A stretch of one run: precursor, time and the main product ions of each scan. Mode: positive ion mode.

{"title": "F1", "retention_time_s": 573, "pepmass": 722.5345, "mz": [467.3134, 438.2917, 447.2969, 409.2730, 117.0917, 496.3363, 505.3412, 525.3572, 621.4230, 554.3777, 175.1350, 186.1253, 409.7711, 679.4676], "rel": [999, 990, 948, 939, 921, 745, 699, 670, 664, 657, 632, 591, 586, 586]}

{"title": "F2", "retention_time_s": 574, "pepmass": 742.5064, "mz": [742.5056, 184.0739, 87.0456, 737.5081, 117.0934, 115.0750, 99.0829, 157.1245, 739.5702, 389.2523, 563.3788, 505.3400, 621.4243, 740.5833], "rel": [999, 93, 66, 44, 40, 35, 32, 28, 28, 26, 25, 24, 23, 23]}

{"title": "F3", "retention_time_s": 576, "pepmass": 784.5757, "mz": [184.0750, 447.2954, 117.0919, 505.3388, 175.1339, 563.3819, 621.4240, 389.2534, 679.4666, 233.1770, 186.1258, 157.1055, 157.1232, 185.0786], "rel": [999, 210, 184, 151, 147, 146, 145, 136, 104, 92, 88, 85, 82, 70]}

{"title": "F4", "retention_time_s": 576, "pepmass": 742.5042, "mz": [742.5052, 184.0744, 260.2401, 87.0454, 740.5753, 175.1344, 337.1093, 603.5410, 739.5795, 737.5044, 719.4943, 725.8369, 99.0833, 560.5079], "rel": [999, 147, 110, 80, 64, 55, 48, 47, 41, 38, 37, 37, 36, 36]}

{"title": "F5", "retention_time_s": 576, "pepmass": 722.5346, "mz": [438.2926, 467.3134, 447.2962, 409.2703, 563.3822, 117.0920, 380.2513, 389.2538, 496.3365, 679.4691, 621.4253, 175.1341, 525.3542, 496.8363], "rel": [999, 987, 945, 828, 779, 759, 752, 740, 705, 685, 670, 613, 604, 560]}

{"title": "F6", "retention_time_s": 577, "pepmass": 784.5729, "mz": [184.0749, 447.2960, 505.3400, 117.0922, 175.1345, 563.3807, 621.4250, 389.2539, 679.4688, 186.1256, 233.1766, 157.1060, 737.5095, 157.1236], "rel": [999, 346, 318, 313, 298, 293, 267, 250, 230, 199, 186, 183, 164, 144]}

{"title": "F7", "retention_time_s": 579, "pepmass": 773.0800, "mz": [447.2964, 117.0927, 175.1341, 389.2536, 505.3385, 563.3823, 233.1762, 115.0769, 621.4218, 679.4673, 737.5085, 157.1241, 186.1257, 99.0819], "rel": [999, 922, 915, 885, 767, 667, 556, 521, 513, 501, 423, 409, 335, 332]}

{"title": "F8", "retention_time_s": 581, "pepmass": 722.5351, "mz": [447.2970, 467.3128, 438.2917, 117.0927, 409.2719, 621.4240, 679.4675, 496.3350, 467.8154, 563.3831, 389.2540, 505.3378, 175.1349, 186.1261], "rel": [999, 979, 883, 817, 782, 759, 685, 643, 627, 623, 613, 580, 574, 534]}

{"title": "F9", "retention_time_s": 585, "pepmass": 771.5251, "mz": [771.5258, 184.0750, 87.0462, 117.0927, 115.0772, 679.4613, 505.3384, 157.1233, 621.4254, 563.3822, 737.5062, 417.2493, 200.1227, 175.1353], "rel": [999, 114, 72, 61, 50, 48, 48, 46, 36, 36, 36, 35, 34, 33]}

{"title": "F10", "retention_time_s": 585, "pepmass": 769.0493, "mz": [184.0743, 87.0451, 157.1231, 175.1357, 563.3857, 115.0766, 475.2876, 533.3420, 200.1243, 99.0810, 591.3757, 737.5068, 337.1074, 627.5320], "rel": [999, 312, 295, 255, 239, 235, 227, 175, 169, 167, 166, 163, 153, 151]}

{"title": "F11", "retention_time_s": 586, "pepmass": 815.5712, "mz": [815.5704, 447.2966, 117.0923, 505.3395, 563.3805, 184.0755, 389.2557, 621.4233, 186.1254, 634.5810, 679.4714, 175.1348, 795.5537, 737.5103], "rel": [999, 70, 69, 65, 63, 59, 54, 54, 53, 52, 47, 40, 35, 34]}

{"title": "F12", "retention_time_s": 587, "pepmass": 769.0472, "mz": [184.0752, 87.0455, 417.2492, 505.3478, 591.3743, 679.4698, 117.0907, 447.2961, 625.5239, 175.1361, 748.5104, 766.5924, 621.4238, 766.5037], "rel": [999, 296, 200, 182, 180, 156, 153, 146, 140, 138, 137, 135, 132, 122]}

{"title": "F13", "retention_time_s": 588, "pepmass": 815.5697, "mz": [815.5701, 563.3828, 447.2954, 505.3392, 117.0920, 389.2532, 621.4228, 679.4669, 175.1338, 737.5090, 186.1256, 184.0763, 157.1046, 157.1231], "rel": [999, 60, 59, 57, 48, 46, 41, 41, 39, 38, 33, 27, 25, 21]}

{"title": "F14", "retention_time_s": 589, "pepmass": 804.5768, "mz": [117.0926, 175.1339, 389.2540, 447.2946, 802.8970, 563.3803, 505.3362, 233.1767, 621.4261, 679.4667, 737.5089, 186.1269, 157.1225, 157.1066], "rel": [999, 771, 719, 709, 642, 633, 559, 525, 472, 459, 428, 378, 364, 288]}

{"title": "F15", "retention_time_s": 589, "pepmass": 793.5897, "mz": [175.1349, 117.0916, 108.0864, 157.1228, 115.0759, 233.1764, 137.1077, 99.0816, 87.0461, 166.1279, 496.3331, 367.2709, 525.3569, 186.1246], "rel": [999, 943, 585, 476, 459, 410, 370, 360, 349, 275, 181, 131, 119, 109]}

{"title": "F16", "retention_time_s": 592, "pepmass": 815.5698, "mz": [815.5698, 447.2969, 505.3379, 563.3809, 389.2534, 117.0927, 679.4672, 621.4230, 186.1256, 737.5072, 175.1346, 795.5510, 157.1049, 157.1232], "rel": [999, 55, 51, 51, 45, 43, 42, 41, 38, 34, 33, 27, 23, 21]}

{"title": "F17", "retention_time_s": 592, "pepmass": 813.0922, "mz": [117.0920, 447.2963, 505.3398, 175.1343, 563.3811, 679.4653, 389.2542, 621.4227, 186.1250, 737.5087, 157.1239, 233.1768, 157.1057, 795.5513], "rel": [999, 993, 991, 986, 910, 807, 804, 798, 683, 601, 514, 475, 401, 393]}

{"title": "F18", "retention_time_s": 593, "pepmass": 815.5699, "mz": [815.5695, 447.2965, 563.3812, 505.3391, 621.4241, 389.2540, 117.0922, 679.4672, 737.5104, 186.1257, 175.1337, 795.5494, 157.1238, 157.1054], "rel": [999, 60, 52, 51, 47, 46, 41, 40, 34, 33, 31, 23, 23, 22]}

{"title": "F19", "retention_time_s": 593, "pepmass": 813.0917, "mz": [505.3396, 117.0917, 447.2968, 175.1340, 563.3804, 621.4229, 389.2541, 679.4636, 737.5111, 233.1754, 157.1051, 186.1248, 157.1235, 115.0764], "rel": [999, 939, 922, 866, 862, 760, 724, 675, 601, 467, 458, 425, 422, 401]}

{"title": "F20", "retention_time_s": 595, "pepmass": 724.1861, "mz": [361.2782, 117.0926, 496.3361, 467.3117, 409.2697, 389.2535, 505.3375, 525.3539, 175.1336, 447.2966, 438.2900, 115.0761, 621.4222, 496.8390], "rel": [999, 901, 683, 615, 541, 513, 508, 472, 440, 436, 430, 383, 370, 368]}

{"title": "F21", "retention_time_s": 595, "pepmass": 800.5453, "mz": [800.5471, 117.0923, 175.1343, 447.2968, 679.4690, 389.2547, 115.0760, 621.4235, 505.3415, 795.5466, 233.1769, 87.0457, 737.5107, 157.1232], "rel": [999, 253, 203, 159, 153, 145, 135, 120, 114, 111, 106, 105, 105, 104]}

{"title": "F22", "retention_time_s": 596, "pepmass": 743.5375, "mz": [184.0746, 741.5863, 601.5255, 679.4644, 467.3070, 438.7939, 117.0907, 737.5146, 438.2906, 496.3348, 525.3604, 505.3346, 447.2954, 99.0839], "rel": [999, 638, 498, 467, 400, 369, 361, 316, 315, 297, 296, 278, 272, 264]}

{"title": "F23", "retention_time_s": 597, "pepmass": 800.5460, "mz": [800.5458, 117.0915, 175.1345, 737.5086, 447.2946, 505.3326, 563.3809, 795.5543, 115.0765, 679.4673, 389.2534, 621.4234, 87.0447, 233.1756], "rel": [999, 114, 108, 92, 91, 79, 76, 75, 72, 71, 61, 60, 57, 57]}

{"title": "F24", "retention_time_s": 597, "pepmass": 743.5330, "mz": [262.2537, 447.2973, 117.0932, 737.5063, 467.3136, 525.3574, 621.4254, 184.0748, 741.5900, 409.2678, 389.2552, 496.3345, 186.1273, 563.3855], "rel": [999, 789, 692, 642, 638, 610, 582, 564, 545, 540, 533, 511, 437, 399]}

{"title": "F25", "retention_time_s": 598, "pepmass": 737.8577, "mz": [184.0753, 262.2540, 735.1665, 467.3107, 679.4673, 117.0917, 496.3353, 447.2927, 438.2922, 175.1335, 621.4269, 563.3764, 380.2483, 99.0814], "rel": [999, 921, 452, 405, 398, 373, 371, 370, 344, 340, 334, 296, 282, 267]}

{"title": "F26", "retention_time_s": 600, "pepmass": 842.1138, "mz": [505.3384, 447.2949, 117.0915, 175.1339, 737.5062, 621.4229, 679.4645, 563.3815, 389.2549, 233.1759, 186.1260, 157.1057, 157.1229, 795.5510], "rel": [999, 959, 910, 908, 873, 814, 814, 779, 691, 594, 484, 440, 435, 417]}

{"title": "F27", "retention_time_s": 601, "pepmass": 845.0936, "mz": [845.0933, 843.5828, 447.2970, 563.3785, 505.3381, 679.4673, 621.4236, 389.2541, 737.5095, 117.0924, 186.1257, 175.1337, 795.5492, 233.1767], "rel": [999, 83, 67, 63, 59, 59, 57, 54, 44, 39, 37, 35, 30, 29]}

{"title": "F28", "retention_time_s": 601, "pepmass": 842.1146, "mz": [117.0917, 175.1340, 447.2957, 679.4644, 621.4242, 389.2546, 563.3833, 505.3382, 186.1252, 737.5099, 157.1227, 233.1760, 157.1058, 795.5519], "rel": [999, 954, 936, 878, 860, 807, 774, 753, 630, 629, 572, 550, 502, 420]}

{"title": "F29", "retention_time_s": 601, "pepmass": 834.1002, "mz": [117.0917, 175.1344, 505.3394, 447.2953, 679.4656, 389.2531, 621.4213, 563.3817, 233.1766, 115.0766, 157.1234, 737.5070, 157.1059, 99.0821], "rel": [999, 893, 782, 740, 613, 599, 589, 543, 522, 489, 460, 328, 325, 324]}

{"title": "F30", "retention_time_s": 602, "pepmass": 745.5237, "mz": [262.2543, 745.5215, 263.2578, 544.5111, 438.2898, 562.5230, 467.3119, 496.3351, 280.2642, 447.2969, 409.2705, 545.5148, 724.5769, 250.2536], "rel": [999, 905, 247, 242, 205, 174, 158, 153, 149, 126, 121, 104, 94, 94]}

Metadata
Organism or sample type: Homo sapiens
Acquired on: maXis
Preparation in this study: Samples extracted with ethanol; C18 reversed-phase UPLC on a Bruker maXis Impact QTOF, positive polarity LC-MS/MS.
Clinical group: healthy late preterm infant
Method: C18 RP-UPLC maXis Impact positive mode
Material: oral cavity swab
Accession: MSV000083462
